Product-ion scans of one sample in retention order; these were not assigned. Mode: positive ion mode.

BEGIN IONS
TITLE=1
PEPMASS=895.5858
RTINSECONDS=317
184.0736 223
701.5587 999
895.5859 166
END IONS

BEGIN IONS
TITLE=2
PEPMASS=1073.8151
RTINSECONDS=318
540.4731 82
664.4672 181
723.5402 999
1073.8162 643
END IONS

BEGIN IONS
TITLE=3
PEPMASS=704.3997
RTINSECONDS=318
184.0740 999
185.0762 169
186.0783 168
END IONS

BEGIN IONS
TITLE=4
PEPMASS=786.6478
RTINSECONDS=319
71.0739 9
86.0982 63
184.0740 162
198.0904 36
219.1746 9
350.1747 29
568.3501 21
642.4297 9
715.5694 15
715.5933 16
727.4396 7
728.5195 49
768.5516 10
768.5913 15
786.6474 999
END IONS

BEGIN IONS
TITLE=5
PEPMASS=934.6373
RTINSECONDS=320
471.2296 37
527.2960 112
581.2342 76
583.3726 16
637.2958 71
639.4317 26
693.3648 191
723.5595 18
731.4085 61
731.4352 18
749.4221 218
787.4808 29
805.4813 58
874.4302 40
874.4692 27
874.5000 117
898.5487 20
903.5112 41
916.4363 31
934.6404 999
END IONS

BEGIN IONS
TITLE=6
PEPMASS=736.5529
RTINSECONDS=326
184.0728 282
528.4802 298
595.4794 50
595.4987 17
652.4484 78
652.4736 74
711.5580 36
736.5485 999
END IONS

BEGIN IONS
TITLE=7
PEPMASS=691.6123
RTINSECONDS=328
184.0732 999
185.0764 337
186.0777 127
END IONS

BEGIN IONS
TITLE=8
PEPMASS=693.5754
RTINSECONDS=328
125.0021 15
184.0722 310
185.0757 219
186.0775 207
187.0815 90
693.5697 999
END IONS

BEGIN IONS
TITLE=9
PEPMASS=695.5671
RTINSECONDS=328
482.4872 18
488.4797 58
506.4856 23
512.4968 114
512.5168 73
580.5358 173
636.4935 298
695.5662 999
END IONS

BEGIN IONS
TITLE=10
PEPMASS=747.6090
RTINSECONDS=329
184.0733 396
689.5552 999
729.5754 53
747.6028 359
END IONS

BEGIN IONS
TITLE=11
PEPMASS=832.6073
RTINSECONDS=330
184.0728 263
774.5615 999
786.5535 40
832.6058 275
END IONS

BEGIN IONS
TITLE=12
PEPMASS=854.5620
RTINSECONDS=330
184.0739 213
591.3869 74
709.4630 17
794.5237 58
794.5516 9
796.5421 75
796.5771 28
836.6157 19
854.5641 999
END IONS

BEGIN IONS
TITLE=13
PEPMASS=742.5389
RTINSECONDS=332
184.0734 213
558.4925 11
559.4918 63
683.4806 103
742.5443 999
END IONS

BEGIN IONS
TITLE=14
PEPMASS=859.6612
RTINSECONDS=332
59.0641 30
184.0731 198
184.0966 30
450.3047 8
547.4666 9
569.4533 19
665.5358 41
693.4461 16
742.5410 32
754.5285 33
762.5165 64
777.5047 28
777.5265 42
777.5552 17
799.5107 34
829.5243 48
841.6528 38
841.6918 12
859.6617 999
END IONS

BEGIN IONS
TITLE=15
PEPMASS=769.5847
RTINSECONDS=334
184.0734 306
586.5159 25
710.4206 33
710.5051 12
769.5824 999
END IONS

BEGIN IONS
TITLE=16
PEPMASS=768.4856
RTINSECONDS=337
86.0982 12
162.9545 33
184.0728 220
310.3041 28
310.3221 29
569.4504 31
709.4240 260
709.4758 78
752.5064 44
768.4937 999
END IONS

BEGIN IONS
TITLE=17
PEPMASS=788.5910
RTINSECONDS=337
184.0737 165
730.5363 999
END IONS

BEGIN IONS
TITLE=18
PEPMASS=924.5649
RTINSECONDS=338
184.0733 117
219.1749 83
730.5352 999
924.5657 259
END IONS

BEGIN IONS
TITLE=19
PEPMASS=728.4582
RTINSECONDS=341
125.0028 73
184.0730 999
185.0792 132
219.1731 877
END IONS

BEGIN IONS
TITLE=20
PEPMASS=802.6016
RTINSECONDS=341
219.1751 999
220.1782 496
785.5294 240
END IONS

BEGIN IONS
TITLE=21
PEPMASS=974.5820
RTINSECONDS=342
184.0730 119
780.5533 999
974.5768 218
END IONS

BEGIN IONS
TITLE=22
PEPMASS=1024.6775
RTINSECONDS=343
184.0730 89
520.5092 121
830.5668 999
1006.6716 135
1024.6769 181
END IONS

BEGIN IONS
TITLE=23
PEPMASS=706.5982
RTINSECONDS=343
184.0739 999
185.0764 377
185.0957 53
186.0775 336
187.0813 41
688.5755 77
END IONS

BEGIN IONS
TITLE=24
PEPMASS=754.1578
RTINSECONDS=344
184.0731 999
524.3108 102
725.5570 180
END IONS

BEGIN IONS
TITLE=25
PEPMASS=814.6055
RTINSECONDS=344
184.0725 162
631.4655 106
755.4642 131
756.5511 999
END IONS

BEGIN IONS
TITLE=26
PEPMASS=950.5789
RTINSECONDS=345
184.0728 128
756.5524 999
950.5823 253
END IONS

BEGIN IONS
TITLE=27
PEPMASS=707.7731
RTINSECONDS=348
184.0739 999
185.0764 538
186.0780 622
187.0809 207
188.0844 44
689.5797 66
705.3698 70
END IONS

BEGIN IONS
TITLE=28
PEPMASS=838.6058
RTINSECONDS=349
184.0735 176
780.5533 999
838.6005 139
END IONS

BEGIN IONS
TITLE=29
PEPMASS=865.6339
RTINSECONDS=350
86.0980 32
184.0735 81
198.0874 26
521.5120 65
522.5163 41
523.5071 33
523.5419 27
794.5723 68
807.5713 630
847.6201 173
865.6403 999
END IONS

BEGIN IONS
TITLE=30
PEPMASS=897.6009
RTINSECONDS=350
184.0736 215
703.5730 999
897.6023 121
END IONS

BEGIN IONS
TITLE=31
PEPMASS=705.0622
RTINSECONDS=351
125.0002 45
184.0741 999
185.0768 181
END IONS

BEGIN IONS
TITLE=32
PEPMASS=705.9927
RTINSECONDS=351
125.0004 50
184.0738 999
185.0768 326
186.0778 144
END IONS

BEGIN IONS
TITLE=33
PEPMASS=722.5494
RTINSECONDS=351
162.9594 11
184.0722 100
184.1005 8
186.0730 15
280.2615 42
308.2961 15
346.0081 30
371.2740 11
462.7919 23
502.4905 25
502.5128 25
520.5023 73
652.4363 29
682.4395 44
693.0124 121
720.3301 30
722.5491 999
END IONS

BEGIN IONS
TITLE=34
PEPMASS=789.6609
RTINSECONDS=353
125.0008 63
184.0738 999
185.0748 89
648.5100 389
782.5688 170
END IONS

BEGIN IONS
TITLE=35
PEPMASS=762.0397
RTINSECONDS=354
125.0015 44
184.0729 430
502.3290 121
502.3592 22
520.4992 97
592.3981 31
599.4991 55
621.4833 67
621.9319 27
682.4431 42
703.5706 120
743.6031 26
762.0477 999
END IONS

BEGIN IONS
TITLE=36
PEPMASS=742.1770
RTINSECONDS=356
125.0018 55
184.0741 999
528.5117 43
END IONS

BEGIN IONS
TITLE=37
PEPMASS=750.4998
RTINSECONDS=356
184.0739 130
609.4857 999
748.5557 58
END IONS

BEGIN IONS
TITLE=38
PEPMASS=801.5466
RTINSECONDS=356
124.9986 40
184.0733 999
185.0777 105
203.1411 40
219.1742 864
472.2433 45
502.3264 403
599.5381 76
618.5086 77
661.4418 66
682.4222 54
719.4391 41
728.4597 42
742.5001 235
751.5671 42
767.0234 57
778.5883 57
781.1973 43
781.5679 86
784.5317 227
798.5335 44
798.5677 155
799.0179 102
END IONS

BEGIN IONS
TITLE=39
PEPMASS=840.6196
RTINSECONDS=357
184.0735 163
782.5679 999
END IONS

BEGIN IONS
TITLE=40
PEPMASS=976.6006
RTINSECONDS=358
184.0726 139
782.5675 999
976.5889 215
END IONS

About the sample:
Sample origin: Homo sapiens
Material: plasma
Method: QTOF positive mode
Study: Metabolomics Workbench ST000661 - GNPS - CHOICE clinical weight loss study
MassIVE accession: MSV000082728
